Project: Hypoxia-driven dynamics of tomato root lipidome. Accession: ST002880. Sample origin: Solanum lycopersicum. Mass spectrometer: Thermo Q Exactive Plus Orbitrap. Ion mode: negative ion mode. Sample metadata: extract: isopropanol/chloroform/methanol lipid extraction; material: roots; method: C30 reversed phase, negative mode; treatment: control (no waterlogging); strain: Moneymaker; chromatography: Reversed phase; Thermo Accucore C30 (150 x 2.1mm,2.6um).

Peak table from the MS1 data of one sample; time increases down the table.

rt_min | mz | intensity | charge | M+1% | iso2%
24.49 | 192.890 | 7.5e4 | - | - | -
24.49 | 160.990 | 7.3e4 | - | - | -
24.49 | 135.894 | 7.2e4 | - | - | -
24.49 | 116.932 | 6.9e4 | - | - | -
24.49 | 210.848 | 6.6e4 | - | - | -
24.52 | 136.890 | 1.7e5 | - | - | -
24.52 | 208.848 | 5.5e4 | - | - | -
24.54 | 212.849 | 1.1e5 | - | - | -
24.54 | 193.931 | 5.3e4 | - | - | -
24.57 | 206.850 | 7.0e4 | - | - | -
24.60 | 112.987 | 1.8e5 | - | - | -
24.60 | 793.657 | 7.5e4 | - | - | -
24.60 | 180.883 | 5.8e4 | - | - | -
24.60 | 839.662 | 5.3e4 | - | - | -
24.60 | 206.883 | 5.2e4 | - | - | -
24.62 | 597.189 | 2.9e5 | 1 | 43 | 9
24.62 | 189.920 | 2.7e5 | - | - | -
24.62 | 644.181 | 1.4e5 | 1 | 39 | -
24.62 | 384.263 | 1.4e5 | 1 | 21 | -
24.62 | 106.917 | 1.1e5 | - | - | -
24.62 | 101.923 | 9.8e4 | - | - | -
24.62 | 127.039 | 9.3e4 | - | - | -
24.62 | 164.895 | 7.8e4 | - | - | -
24.62 | 115.923 | 7.2e4 | - | - | -
24.62 | 124.990 | 6.4e4 | - | - | -
24.62 | 768.673 | 5.8e4 | - | - | -
24.62 | 583.136 | 5.3e4 | 1 | 44 | -
24.62 | 287.866 | 5.0e4 | - | - | -
24.65 | 159.978 | 4.4e5 | - | - | -
24.65 | 437.206 | 2.6e5 | 1 | 30 | -
24.65 | 118.926 | 2.5e5 | - | - | -
24.65 | 118.935 | 1.2e5 | - | - | -
24.65 | 926.686 | 1.1e5 | - | - | -
24.65 | 407.169 | 1.1e5 | 1 | 30 | -
24.65 | 112.998 | 8.2e4 | - | - | -
24.65 | 112.973 | 5.9e4 | - | - | -
24.68 | 133.922 | 4.9e5 | 1 | 11 | -
24.68 | 117.918 | 3.8e5 | - | - | -
24.68 | 100.925 | 3.5e5 | 1 | 9 | -
24.68 | 142.928 | 3.3e5 | - | - | -
24.68 | 551.199 | 2.3e5 | 1 | 35 | -
24.68 | 130.928 | 2.2e5 | - | - | -
24.68 | 112.980 | 1.9e5 | - | - | -
24.68 | 213.910 | 1.8e5 | - | - | -
24.68 | 162.892 | 1.8e5 | - | - | -
24.68 | 131.914 | 1.7e5 | - | - | -
24.68 | 248.960 | 1.5e5 | - | - | -
24.68 | 159.893 | 1.5e5 | - | - | -
24.68 | 726.662 | 1.2e5 | - | - | -
24.68 | 997.747 | 1.1e5 | 1 | 62 | -
24.68 | 102.931 | 1.1e5 | - | - | -
24.68 | 118.932 | 8.3e4 | - | - | -
24.68 | 115.960 | 8.0e4 | - | - | -
24.68 | 158.982 | 7.1e4 | - | - | -
24.68 | 159.040 | 7.0e4 | - | - | -
24.68 | 115.916 | 6.7e4 | - | - | -
24.68 | 483.196 | 6.3e4 | - | - | -
24.68 | 527.467 | 6.3e4 | - | - | -
24.68 | 173.925 | 6.0e4 | - | - | -
24.68 | 294.950 | 5.9e4 | - | - | -
24.68 | 115.941 | 5.7e4 | - | - | -
24.68 | 214.909 | 5.3e4 | - | - | -
24.70 | 845.652 | 8.3e4 | - | - | -
24.70 | 251.885 | 6.0e4 | - | - | -
24.70 | 107.925 | 5.5e4 | - | - | -
24.78 | 852.639 | 7.3e4 | 1 | 71 | -
24.80 | 738.662 | 3.8e5 | 1 | 46 | 12
24.80 | 239.060 | 9.0e4 | - | - | -
24.80 | 165.040 | 5.2e4 | - | - | -
24.80 | 313.079 | 5.0e4 | - | - | -
24.82 | 193.931 | 5.4e4 | - | - | -
24.85 | 828.649 | 2.1e5 | 1 | 54 | -
24.88 | 127.039 | 7.0e4 | - | - | -
24.91 | 114.933 | 4.0e5 | - | - | -
24.91 | 597.189 | 3.0e5 | 1 | 42 | 13
24.91 | 551.199 | 2.8e5 | 1 | 25 | -
24.91 | 236.083 | 2.5e5 | - | - | -
24.91 | 643.179 | 2.0e5 | 1 | 49 | -
24.91 | 407.169 | 1.1e5 | 1 | 24 | -
24.91 | 101.923 | 1.1e5 | - | - | -
24.91 | 115.924 | 8.7e4 | - | - | -
24.91 | 118.932 | 8.2e4 | - | - | -
24.93 | 942.717 | 3.5e5 | 1 | 61 | 18
24.93 | 147.920 | 2.8e5 | - | - | -
24.93 | 189.920 | 2.5e5 | - | - | -
24.93 | 162.892 | 2.1e5 | - | - | -
24.93 | 131.914 | 1.4e5 | - | - | -
24.93 | 118.935 | 1.3e5 | - | - | -
24.93 | 134.921 | 1.1e5 | - | - | -
24.93 | 148.938 | 9.7e4 | - | - | -
24.93 | 180.883 | 9.1e4 | - | - | -
24.93 | 237.080 | 9.0e4 | - | - | -
24.93 | 271.016 | 8.4e4 | - | - | -
24.93 | 158.968 | 7.9e4 | - | - | -
24.93 | 192.890 | 7.7e4 | - | - | -
24.93 | 583.136 | 7.2e4 | - | - | -
24.93 | 102.932 | 6.8e4 | - | - | -
24.93 | 288.865 | 6.7e4 | - | - | -
24.93 | 201.858 | 5.8e4 | - | - | -
24.93 | 115.961 | 5.6e4 | - | - | -
